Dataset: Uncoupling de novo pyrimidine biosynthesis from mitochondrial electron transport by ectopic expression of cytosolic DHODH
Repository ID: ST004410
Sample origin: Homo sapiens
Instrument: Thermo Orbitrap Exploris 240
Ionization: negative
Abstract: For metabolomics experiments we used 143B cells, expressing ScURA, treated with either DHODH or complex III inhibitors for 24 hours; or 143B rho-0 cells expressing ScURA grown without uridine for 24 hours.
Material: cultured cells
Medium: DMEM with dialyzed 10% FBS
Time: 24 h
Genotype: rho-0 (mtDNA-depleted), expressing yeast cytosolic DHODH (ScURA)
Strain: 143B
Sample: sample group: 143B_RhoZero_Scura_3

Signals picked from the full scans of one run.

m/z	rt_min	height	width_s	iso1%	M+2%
269.249	6.66	2.6e5	57	-	-
157.087	6.66	2.6e5	26	-	-
170.997	6.66	2.1e5	5	-	-
88.004	6.66	1.9e5	31	-	-
72.993	6.66	1.9e5	41	-	-
238.128	6.66	1.7e5	7	-	-
75.009	6.67	6.2e5	146	-	-
179.056	6.67	3.3e5	6	-	-
185.118	6.67	3.2e5	28	-	-
255.224	6.67	2.7e5	14	-	-
285.271	6.67	2.1e5	15	-	-
213.186	6.67	1.8e5	6	-	-
116.072	6.67	1.7e5	13	-	-
71.014	6.67	1.7e5	12	-	-
136.892	6.67	1.7e5	9	-	-
63.808	6.67	1.5e5	7	-	-
117.031	6.67	9.9e4	5	-	-
60.991	6.69	8.8e5	12	-	-
226.862	6.69	4.7e5	22	-	-
305.045	6.69	4.6e5	11	-	-
171.103	6.69	4.2e5	49	-	-
257.240	6.69	4.1e5	48	-	-
241.217	6.69	3.2e5	10	-	-
213.150	6.69	2.4e5	25	-	-
169.834	6.69	2.2e5	9	-	-
199.134	6.69	2.0e5	13	-	-
200.174	6.69	1.6e5	6	-	-
121.030	6.69	1.6e5	8	-	-
157.051	6.69	1.4e5	12	-	-
269.212	6.70	7.5e5	15	-	-
371.136	6.70	3.1e5	8	-	-
143.071	6.70	2.9e5	19	-	-
114.020	6.70	2.0e5	7	-	-
102.056	6.70	1.3e5	11	-	-
227.202	6.72	5.4e5	22	-	-
61.010	6.72	1.4e5	9	-	-
60.986	6.73	7.4e5	5	-	-
117.019	6.73	4.2e5	29	-	-
84.009	6.73	2.8e5	22	-	-
131.035	6.73	2.4e5	24	-	-
131.071	6.73	2.2e5	7	-	-
85.030	6.73	1.8e5	17	-	-
271.228	6.73	1.7e5	9	-	-
348.086	6.75	2.6e5	13	-	-
115.004	6.75	2.4e5	8	-	-
283.191	6.75	1.3e5	23	-	-
195.051	6.76	1.3e6	4	-	-
60.996	6.76	5.1e5	11	-	-
226.864	6.76	4.3e5	9	-	-
239.030	6.80	2.0e5	6	-	-
130.087	6.80	1.6e5	10	-	-
60.986	6.83	6.1e5	10	-	-
87.045	6.83	2.7e5	27	-	-
519.186	6.84	1.5e5	9	-	-
100.986	6.86	1.8e5	19	-	-
76.970	6.86	1.7e5	16	-	-
366.057	6.87	3.9e5	12	-	-
224.013	6.87	1.7e5	7	-	-
103.999	6.89	2.3e5	14	-	-
171.066	6.89	2.2e5	48	-	-
89.043	6.89	2.0e5	19	-	-
60.986	6.90	8.0e5	11	-	-
199.134	6.90	2.2e5	29	-	-
121.029	6.90	1.6e5	10	-	-
330.081	6.92	3.2e5	7	-	-
146.025	6.95	1.1e5	8	-	-
254.698	6.97	2.0e5	11	-	-
235.121	6.97	1.6e5	8	-	-
165.041	7.00	4.2e5	9	-	-
275.054	7.00	3.4e5	11	-	-
418.111	7.00	2.6e5	21	-	-
170.997	7.00	2.5e5	18	-	-
238.010	7.00	2.2e5	7	-	-
445.130	7.00	1.4e5	7	-	-
403.555	7.01	8.0e5	6	-	-
176.010	7.01	3.0e5	6	-	-
501.193	7.01	2.2e5	9	-	-
292.016	7.01	2.1e5	7	-	-
72.009	7.01	1.7e5	5	-	-
300.130	7.03	4.6e5	11	-	-
808.118	7.03	4.4e5	15	-	-
158.044	7.03	2.7e5	12	-	-
329.139	7.04	3.3e5	6	-	-
400.131	7.04	2.2e5	5	-	-
281.073	7.04	1.8e5	10	-	-
124.007	7.06	9.5e5	4	-	-
404.057	7.06	2.1e5	6	-	-
237.124	7.08	1.1e6	38	14	-
231.099	7.08	1.0e6	9	15	-
191.020	7.08	2.9e5	14	-	-
412.087	7.08	2.5e5	5	-	-
358.135	7.08	2.3e5	10	-	-
293.029	7.08	1.9e5	7	-	-
188.093	7.08	1.5e5	7	-	-
161.057	7.09	3.4e5	9	-	-
312.047	7.09	3.3e5	11	-	-
265.048	7.11	6.8e5	7	-	-
199.170	7.11	6.0e5	67	-	-
335.095	7.11	3.0e5	8	-	-
184.961	7.11	2.5e5	103	-	-
60.981	7.11	2.3e5	20	-	-
60.968	7.11	1.8e5	10	-	-
61.000	7.12	6.6e5	7	-	-
242.052	7.12	5.0e5	11	-	-
522.150	7.12	1.8e5	7	-	-
271.004	7.14	7.8e5	6	-	-
304.071	7.14	7.1e5	7	-	-
507.150	7.14	4.1e5	6	-	-
249.022	7.14	3.8e5	6	-	-
293.176	7.14	2.6e5	50	-	-
205.160	7.14	1.8e5	6	-	-
785.209	7.15	2.0e5	4	-	-
165.019	7.17	5.8e5	18	-	-
528.106	7.17	3.3e5	7	-	-
763.227	7.17	3.1e5	6	-	-
90.028	7.17	1.6e5	25	-	-
506.124	7.18	3.0e5	8	-	-
318.003	7.18	2.3e5	10	-	-
241.072	7.20	2.8e5	11	-	-
632.256	7.20	1.8e5	10	-	-
428.214	7.20	1.6e5	11	-	-
638.213	7.21	5.1e5	9	-	-
292.072	7.21	3.9e5	9	-	-
226.049	7.23	4.0e5	11	-	-
442.124	7.23	1.7e5	10	-	-
319.092	7.23	1.4e5	11	-	-
285.271	7.23	1.3e5	5	-	-
895.316	7.23	1.2e5	6	-	-
575.199	7.25	4.2e5	8	-	-
199.000	7.25	1.9e5	42	-	-
316.116	7.25	1.7e5	12	-	-
428.109	7.26	1.1e6	9	-	-
78.959	7.26	6.4e5	8	-	-
832.301	7.26	2.8e5	9	-	-
219.004	7.26	1.3e5	9	-	-
513.198	7.28	6.0e5	8	-	-
242.080	7.28	5.7e5	12	-	-
192.988	7.28	5.5e5	14	-	-
693.262	7.28	4.3e5	6	-	-
597.180	7.28	3.0e5	7	-	-
181.027	7.28	2.3e5	8	-	-
217.119	7.28	1.7e5	6	-	-
130.051	7.28	1.2e5	8	-	-
60.986	7.29	6.2e5	9	-	-
328.117	7.29	4.3e5	8	-	-
423.156	7.29	2.5e5	14	-	-
235.121	7.29	1.4e5	15	-	-
185.082	7.29	1.3e5	19	-	-
178.072	7.31	5.9e5	17	-	-
179.056	7.31	5.7e5	9	-	-
121.030	7.31	2.4e5	28	-	-
224.166	7.31	1.7e5	17	-	-
436.158	7.32	4.2e5	13	-	-
169.098	7.32	2.2e5	6	-	-
255.224	7.32	1.8e5	10	-	-
99.009	7.32	1.4e5	6	-	-
147.030	7.32	1.1e5	4	-	-
387.164	7.34	5.5e5	6	-	-
71.014	7.34	5.2e5	20	-	-
239.140	7.34	3.7e5	45	-	-
417.187	7.34	3.4e5	13	-	-
354.072	7.34	3.1e5	10	-	-
238.128	7.34	2.2e5	10	-	-
270.216	7.34	1.7e5	11	-	-
72.993	7.34	1.2e5	11	-	-
310.126	7.35	5.1e5	6	-	-
161.046	7.35	2.6e5	23	-	-
130.062	7.37	3.7e5	8	-	-
113.024	7.37	3.6e5	18	-	-
271.228	7.37	2.1e5	15	-	-
143.035	7.37	1.9e5	6	-	-
249.109	7.38	2.8e5	11	-	-
359.119	7.38	2.3e5	11	-	-
61.005	7.38	1.9e5	16	-	-
217.030	7.40	9.7e5	4	-	-
60.987	7.40	6.1e5	4	-	-
100.986	7.40	1.6e5	10	-	-
61.000	7.42	5.8e5	4	-	-
242.052	7.42	5.7e5	10	-	-
116.929	7.42	2.2e5	10	-	-
277.033	7.42	2.1e5	6	-	-
686.099	7.43	6.0e5	8	-	-
288.076	7.43	3.0e5	6	-	-
170.997	7.43	3.0e5	13	-	-
89.043	7.43	2.1e5	11	-	-
431.091	7.45	2.8e5	8	-	-
309.109	7.45	2.2e5	7	-	-
73.791	7.45	1.7e5	7	-	-
167.044	7.46	7.6e5	18	-	-
331.555	7.46	6.5e5	9	-	-
103.999	7.46	2.3e5	28	-	-
60.987	7.48	6.2e5	7	-	-
385.146	7.48	4.9e5	8	-	-
276.064	7.48	2.4e5	5	-	-
143.071	7.48	2.3e5	29	-	-
108.012	7.48	2.1e5	12	-	-
563.179	7.48	1.7e5	8	-	-
199.000	7.48	1.6e5	6	-	-
185.112	7.48	9.4e4	9	-	-
402.164	7.49	5.5e5	10	-	-
